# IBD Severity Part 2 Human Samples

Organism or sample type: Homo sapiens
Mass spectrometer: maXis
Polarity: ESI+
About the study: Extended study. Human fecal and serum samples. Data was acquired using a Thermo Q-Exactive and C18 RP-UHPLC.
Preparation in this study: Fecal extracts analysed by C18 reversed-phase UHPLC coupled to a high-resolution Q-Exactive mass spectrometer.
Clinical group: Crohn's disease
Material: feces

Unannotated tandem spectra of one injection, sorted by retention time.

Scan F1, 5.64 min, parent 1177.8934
355.2654 3
357.2786 100
358.2835 27
373.2740 10
374.2748 4
375.2899 83
376.2933 19
377.2935 4
391.2838 59
392.2884 19
393.2956 5
749.5711 6
750.5760 4
765.5681 7
766.5598 4
783.5754 13
784.5802 7
785.5927 3

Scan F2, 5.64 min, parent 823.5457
339.2725 2
357.2786 7
381.3164 5
399.3241 6
413.2357 3
417.3393 4
429.2334 7
430.2626 3
431.2495 9
437.2643 4
447.2422 20
448.2456 6
449.2558 5
465.2544 6
466.2549 3
467.2690 6
787.5143 2
805.5327 13
806.5297 8
807.5473 2
821.5266 34
823.5400 100

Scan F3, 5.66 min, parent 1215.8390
819.5093 28
820.5123 24
821.5233 100
822.5272 53
823.5366 52
824.5410 19
825.5312 14
826.5289 7
827.5406 7
1212.8093 3
1213.8147 11
1215.8275 6

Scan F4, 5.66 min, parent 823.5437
357.2805 4
373.2707 11
391.2824 8
413.2643 5
429.2394 24
430.2397 12
431.2445 10
435.2498 35
436.2481 4
447.2346 7
465.2557 11
624.3675 6
624.8701 6
625.3754 8
626.3842 6
789.5254 6
805.5265 15
806.5215 8
819.5026 8
820.5181 8
821.5245 100
823.5361 71

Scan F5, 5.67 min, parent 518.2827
165.0523 3
392.2453 4
395.2213 18
411.2181 10
413.2396 55
414.2446 10
429.2317 50
430.2408 15
431.2487 64
432.2529 14
447.2426 85
448.2431 25
449.2581 47
450.2626 15
465.2511 100
466.2550 31
467.2665 43
468.2660 12
477.2439 7
485.2758 4
495.2656 6
496.2812 4

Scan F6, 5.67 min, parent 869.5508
373.2740 8
391.2862 17
392.2856 5
413.2656 100
414.2713 18
415.2834 5
431.2737 10
465.2525 4
477.2375 11
478.3380 4
479.2576 7
481.2340 3
483.2733 5
819.5009 16
820.4574 5
820.5114 21
821.5231 83
822.5295 54
823.5350 40
824.5467 18
825.5535 5
835.4832 9

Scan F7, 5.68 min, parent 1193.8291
413.2666 81
414.2701 20
415.2730 3
605.3963 8
605.8973 6
803.5433 100
804.5469 52
805.5491 14

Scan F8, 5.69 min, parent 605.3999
309.2557 11
337.2528 4
355.2629 17
356.2659 5
357.2777 6
373.2734 26
374.2768 7
391.2833 8
392.2480 9
392.7491 5
401.2530 40
401.7545 24
402.2549 6
410.2577 100
410.7593 58
411.2617 15
411.7641 3
412.2542 3
419.2641 4
605.3953 78

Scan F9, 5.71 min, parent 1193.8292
413.2668 96
414.2704 24
415.2728 4
803.5438 100
804.5465 53
805.5504 15

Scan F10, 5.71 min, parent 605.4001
309.2586 7
337.2467 5
355.2629 25
356.2666 5
357.2758 5
373.2726 27
374.2799 6
391.2835 6
392.2478 11
392.7487 4
401.2535 45
401.7552 18
402.2557 6
410.2579 100
410.7593 45
411.2608 12
411.7642 5
605.3960 85

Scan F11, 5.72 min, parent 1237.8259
373.2741 13
374.2763 4
391.2846 100
392.2874 27
393.2896 4
413.2646 7
803.5424 4

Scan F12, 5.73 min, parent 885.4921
142.9381 8
373.2717 5
411.2556 6
412.2597 5
413.2649 6
415.3184 4
478.2107 8
498.3213 4
525.1819 14
526.1873 7
527.1975 26
528.2047 8
529.2112 4
543.1962 42
544.1946 14
545.2093 100
546.2131 25
547.2107 10
563.2237 24
564.2260 7
839.4722 5
885.4812 6

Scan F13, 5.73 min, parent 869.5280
411.2500 51
412.2543 12
413.2657 100
414.2690 23
415.2803 6

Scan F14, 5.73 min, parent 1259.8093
155.0700 6
389.2668 4
392.2860 4
409.3027 4
411.2505 83
412.2534 28
413.2636 68
414.2688 23
415.2762 5
511.2334 4
799.5112 23
800.5166 24
801.5278 100
802.5325 52
803.5443 53
804.5419 28
805.5598 9
823.5161 4
839.4664 4
850.9812 3
869.5060 7
875.5292 7

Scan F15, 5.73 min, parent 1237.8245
371.2546 4
373.2719 14
389.2683 19
390.2690 11
391.2841 100
392.2876 29
393.2834 6
413.2693 7
781.5592 4
801.5092 3
803.5389 5
843.4670 3
845.4959 4
850.4891 3

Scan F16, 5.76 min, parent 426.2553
147.1138 9
251.1813 9
285.2424 12
307.2362 9
325.2481 27
326.2525 7
335.2347 8
353.2475 11
355.2597 9
358.2033 7
371.2582 25
391.2412 7
393.2646 7
399.2351 7
400.2489 15
400.7483 7
408.2397 26
408.7405 20
409.2527 20
417.2489 12
417.7543 20
426.2512 100

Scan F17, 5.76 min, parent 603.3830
325.2546 6
371.2583 5
408.2402 14
408.7496 12
409.2518 30
409.7552 8
410.2466 9
417.2451 18
417.7463 13
418.2542 8
418.7547 7
426.2536 100
426.7539 43
427.2536 16
427.7545 7
445.2287 4
603.3754 7

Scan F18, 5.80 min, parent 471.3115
80.9494 3
185.1305 2
199.1476 3
411.2163 11
413.2728 5
414.2677 4
427.2138 30
428.2219 5
429.2306 23
433.2356 7
435.2459 8
445.2263 42
446.2309 8
447.2430 28
448.2438 6
449.2557 4
451.3293 3
463.2288 4
465.2585 3
469.2950 12
469.3522 3
471.3072 100

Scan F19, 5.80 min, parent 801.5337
411.2500 90
412.2540 22
413.2666 100
414.2687 30
415.2774 5
437.1947 8

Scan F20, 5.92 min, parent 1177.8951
357.2789 100
358.2826 22
375.2893 37
376.2937 10
393.2989 8
749.5718 5
785.5920 25
786.5955 13
787.6031 3

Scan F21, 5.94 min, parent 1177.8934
339.2701 4
357.2789 100
358.2819 28
359.2848 4
375.2906 38
376.2924 10
393.2988 9
749.5812 3
785.5929 22
786.5977 11
787.5983 4

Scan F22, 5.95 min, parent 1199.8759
413.2672 4
415.2812 100
416.2853 30
417.2874 7
433.2926 24
434.2926 8
807.5749 31
808.5802 15
809.5841 6

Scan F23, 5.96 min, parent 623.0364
125.9920 4
289.9402 4
311.9490 4
331.9554 8
351.9565 5
353.9522 4
393.9734 18
413.9746 15
415.9717 14
416.9663 5
455.9859 19
457.9874 5
475.9953 13
477.9894 29
478.9787 5
540.0065 88
541.0074 12
558.0178 36
559.0218 6
623.0322 100

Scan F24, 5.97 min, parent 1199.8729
415.2828 72
416.2854 17
417.2881 3
433.2939 12
807.5754 100
808.5793 57
809.5840 16
810.5778 3

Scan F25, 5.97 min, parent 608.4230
339.2709 5
357.2791 100
358.2833 28
359.2856 5
403.2692 5
412.2721 6
412.7725 5
421.2792 4
421.7809 3
431.2457 5
449.2570 13
467.2651 6
599.4168 4
599.9144 3
608.4194 5

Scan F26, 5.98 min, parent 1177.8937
357.2795 80
358.2828 20
375.2899 41
376.2933 11
393.3008 8
767.5829 12
768.5862 6
785.5939 100
786.5969 60
787.6011 17

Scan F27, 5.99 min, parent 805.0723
357.2801 6
415.2823 100
416.2859 20
433.2931 13
608.4204 28
608.9223 21
609.4230 10
609.9250 4

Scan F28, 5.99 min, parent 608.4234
339.2689 5
357.2793 100
358.2827 27
359.2874 4
403.2704 4
403.7699 3
412.2735 9
412.7752 6
421.2772 5
431.2458 5
449.2592 7
467.2686 4
599.4178 3
608.4205 10

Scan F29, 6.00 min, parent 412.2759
135.1169 5
149.1321 3
161.1330 4
163.1476 4
175.1466 4
195.1374 6
215.1793 6
221.1540 3
243.2117 4
247.1691 6
261.1849 4
275.2021 5
339.2672 7
357.2791 100
358.2820 26
395.2285 5

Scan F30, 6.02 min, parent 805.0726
357.2794 7
410.3262 3
413.2668 39
414.2698 10
415.2824 100
416.2859 20
433.2928 14
607.4127 4
607.9140 3
608.4199 25
608.9218 19
609.4232 9
609.9240 3

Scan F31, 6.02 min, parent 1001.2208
357.2789 3
607.4122 28
607.9140 24
608.4197 100
608.9210 72
609.4238 28
609.9251 10
610.4208 4
785.5899 3
804.5660 12
805.0670 14
805.5701 8

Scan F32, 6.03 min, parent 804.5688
357.2797 10
408.3105 3
413.2670 81
414.2705 20
415.2824 100
416.2859 18
433.2933 14
607.4116 7
607.9140 6
608.4201 25
608.9215 19
609.4238 8

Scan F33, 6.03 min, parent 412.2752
81.0694 3
135.1158 4
147.1165 4
149.1328 4
161.1325 4
163.1487 4
195.1365 5
201.1631 3
215.1804 7
221.1544 7
235.1683 3
243.2105 3
247.1696 6
261.1850 4
263.1997 4
275.2004 5
337.2543 4
339.2681 7
355.2633 13
357.2789 100
358.2822 30
373.2740 4

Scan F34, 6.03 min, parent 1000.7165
606.4036 4
606.9085 3
607.4125 46
607.9130 34
608.4188 100
608.9216 71
609.4242 31
609.9247 10
610.4232 4
803.5601 4
804.5648 14
805.0679 15
805.5676 7

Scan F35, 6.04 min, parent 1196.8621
413.2667 7
415.2819 6
805.5597 15
806.5629 7
807.5752 100
808.5785 40
809.5825 9

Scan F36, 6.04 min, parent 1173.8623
357.2797 87
358.2829 18
375.2902 41
376.2940 9
393.3006 7
767.5833 12
768.5862 5
783.5778 9
784.5813 4
785.5936 100
786.5974 43
787.6001 8

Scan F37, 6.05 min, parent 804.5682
357.2793 7
408.3121 4
413.2665 100
414.2696 25
415.2820 78
416.2857 15
433.2928 10
607.4119 11
607.9143 7
608.4191 21
608.9215 14
609.4224 6

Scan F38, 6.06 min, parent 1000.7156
357.2784 4
606.4046 12
606.9060 10
607.4110 68
607.9135 58
608.4188 100
608.9205 70
609.4237 26
609.9249 10
610.4176 4
785.5931 6
803.5534 6
804.5633 8
805.0679 8
805.5702 4
821.5277 4

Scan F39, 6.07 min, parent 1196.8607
413.2673 16
414.2704 4
415.2828 7
805.5600 30
806.5619 14
807.5745 100
808.5791 40
809.5823 10

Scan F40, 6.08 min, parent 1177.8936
339.2714 4
357.2786 100
358.2816 23
359.2881 5
373.2735 5
375.2904 51
376.2906 10
393.2993 7
749.5634 3
767.5895 9
783.5773 13
784.5805 11
785.5932 85
786.5987 52
787.6052 13

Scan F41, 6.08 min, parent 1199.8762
413.2680 64
414.2713 21
415.2827 68
416.2893 16
417.2914 4
433.2945 14
805.5620 17
806.5701 9
807.5748 100
808.5778 51
809.5817 11

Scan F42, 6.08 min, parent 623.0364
331.9542 8
351.9592 5
353.9593 4
393.9715 10
395.9637 5
413.9777 9
415.9780 10
455.9877 11
475.9947 14
477.9899 25
478.9932 4
540.0056 82
541.0045 9
558.0208 21
623.0323 100

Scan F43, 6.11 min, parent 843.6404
357.2792 13
358.2838 7
395.2918 4
397.3109 98
398.3160 29
399.3181 8
413.3033 5
415.3205 100
416.3231 25
417.3300 5

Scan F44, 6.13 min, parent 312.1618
79.0541 4
81.0702 4
84.0820 6
91.0547 4
103.0550 8
104.0549 4
131.0484 6
138.0886 4
141.0694 100
142.0732 6
145.1025 8
168.0567 5
169.0640 49
170.0668 10
197.0579 14
199.0764 11
209.0537 5
225.0468 4
227.0681 10
233.0025 5
245.1548 5
246.1415 4

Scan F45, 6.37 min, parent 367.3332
183.1171 6
185.1413 5
188.9180 9
272.9581 7
279.2797 9
323.3031 24
367.3348 100

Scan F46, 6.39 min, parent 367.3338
58.9596 4
82.0527 5
107.0833 5
123.1130 5
126.0792 9
224.0529 6
279.2758 19
312.9104 4
323.3041 30
367.3309 100

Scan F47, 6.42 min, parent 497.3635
86.0957 9
98.9851 6
120.0909 6
125.0005 10
173.1296 7
179.0715 6
184.0733 100
185.0718 8
263.1983 7
313.2774 13
497.3611 69

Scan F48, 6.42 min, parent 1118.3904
497.3622 29
498.3728 6
499.3568 4
643.9339 3
644.0116 100
645.0173 14
646.0110 4

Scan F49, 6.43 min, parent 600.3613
80.9480 6
262.9151 6
497.3608 9
498.3661 14
559.3313 22
560.3427 7
561.3437 7
577.3367 100
578.3428 25
579.3544 6
595.3495 31
596.3611 11

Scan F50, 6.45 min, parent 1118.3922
497.3572 23
498.3658 7
515.3720 3
644.0107 100
645.0155 17

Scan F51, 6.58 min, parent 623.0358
165.0895 5
331.9511 5
351.9567 5
393.9689 16
413.9766 11
415.9740 10
455.9871 12
457.9816 6
475.9915 18
477.9883 32
540.0084 74
541.0062 9
558.0176 28
623.0322 100

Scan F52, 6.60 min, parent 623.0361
292.9226 4
331.9541 8
333.9507 5
351.9608 7
393.9731 21
395.9645 4
413.9778 9
415.9727 11
416.9609 4
455.9878 14
457.9848 6
475.9913 17
477.9911 29
478.9870 4
540.0061 77
541.0082 8
558.0156 22
623.0322 100

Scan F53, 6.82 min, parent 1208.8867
325.0861 5
791.5536 44
792.5535 25
793.5542 11
809.5602 87
810.5657 64
811.5659 15
819.5786 5
827.5735 43
828.5774 14
829.5789 11
830.5024 7
845.5697 6
1167.8339 34
1168.8643 26
1169.8573 11
1185.8601 100
1186.8619 93
1187.8757 34
1188.8740 11
1204.8757 8
1205.8949 5

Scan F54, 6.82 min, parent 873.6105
397.2417 16
415.2570 36
416.2484 9
433.2630 47
451.2780 84
452.2790 20
469.2849 21
470.2824 9
492.3004 9
613.4293 8
773.5312 19
774.5497 9
791.5530 66
792.5552 38
793.5714 9
809.5601 100
810.5667 62
811.5609 29
812.5823 7
827.5733 62
828.5753 23
829.5827 11

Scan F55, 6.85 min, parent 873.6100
397.2619 10
415.2509 28
416.2451 7
433.2637 47
434.2667 13
451.2765 65
452.2744 20
469.2840 16
492.2997 6
773.5379 8
774.5381 7
791.5519 47
792.5568 40
793.5558 19
809.5613 100
810.5657 54
811.5319 7
811.5748 7
827.5660 33
828.5688 23
829.5641 8
845.5847 6

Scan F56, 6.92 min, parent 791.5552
359.2953 9
397.2435 4
415.2520 36
416.2535 7
433.2628 48
434.2662 11
451.2720 100
452.2791 34
453.2758 5
755.5254 5
791.5478 79

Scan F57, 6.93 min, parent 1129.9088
341.2841 8
359.2945 100
360.2978 26
361.3008 4
735.5923 7
736.5952 4
753.6021 12
754.6056 7

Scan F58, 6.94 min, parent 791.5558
359.2940 16
360.2983 5
399.2849 4
415.2522 27
416.2523 11
433.2625 49
434.2668 15
451.2731 100
452.2755 28
453.2807 3
755.5262 7
756.5317 4
773.5347 6
791.5492 93

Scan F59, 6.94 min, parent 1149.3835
399.2869 100
400.2910 23
587.4349 27
587.9371 21
588.4391 9
736.5560 5
737.0557 5
763.5753 11
764.0712 10
764.5720 7
772.5763 97
773.0776 98
773.5795 51
774.0809 23
774.5813 8
775.5833 51
776.0851 4
776.5903 22
777.5914 5
960.7212 7
961.2269 8
961.7264 7

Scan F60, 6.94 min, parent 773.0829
359.2948 12
360.2985 4
394.3324 3
399.2867 100
400.2910 21
755.5259 4

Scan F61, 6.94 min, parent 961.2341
359.2950 41
360.3001 12
399.2872 100
399.7908 5
400.2896 21
557.4114 14
557.9134 8
566.4151 7
587.4357 47
587.9380 39
588.4373 10
736.5550 22
737.0586 18
737.5588 15
755.5305 6
763.5710 7
764.0726 12
764.5740 6
772.5778 29
773.0770 27
773.5830 17
774.0801 9

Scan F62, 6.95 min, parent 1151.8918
359.2949 30
360.2980 7
399.2873 100
400.2903 25
401.2931 4
557.4131 7
557.9140 5
587.4354 6
587.9369 5
736.5543 10
737.0575 10
737.5598 5
755.5271 3
763.5699 6
764.0731 6
764.5741 4
772.5756 17
773.0775 18
773.5764 12
774.0796 4
775.5844 7
1113.8145 3

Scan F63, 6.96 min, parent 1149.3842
359.2959 7
399.2869 99
400.2914 24
587.4370 30
587.9382 20
588.4381 6
736.5545 6
737.0586 6
763.5711 12
764.0729 12
764.5737 5
772.5759 100
773.0789 97
773.5797 59
774.0806 24
774.5860 10
775.0805 5
775.5849 56
776.5867 27
960.7271 6
961.2261 7
961.7252 4
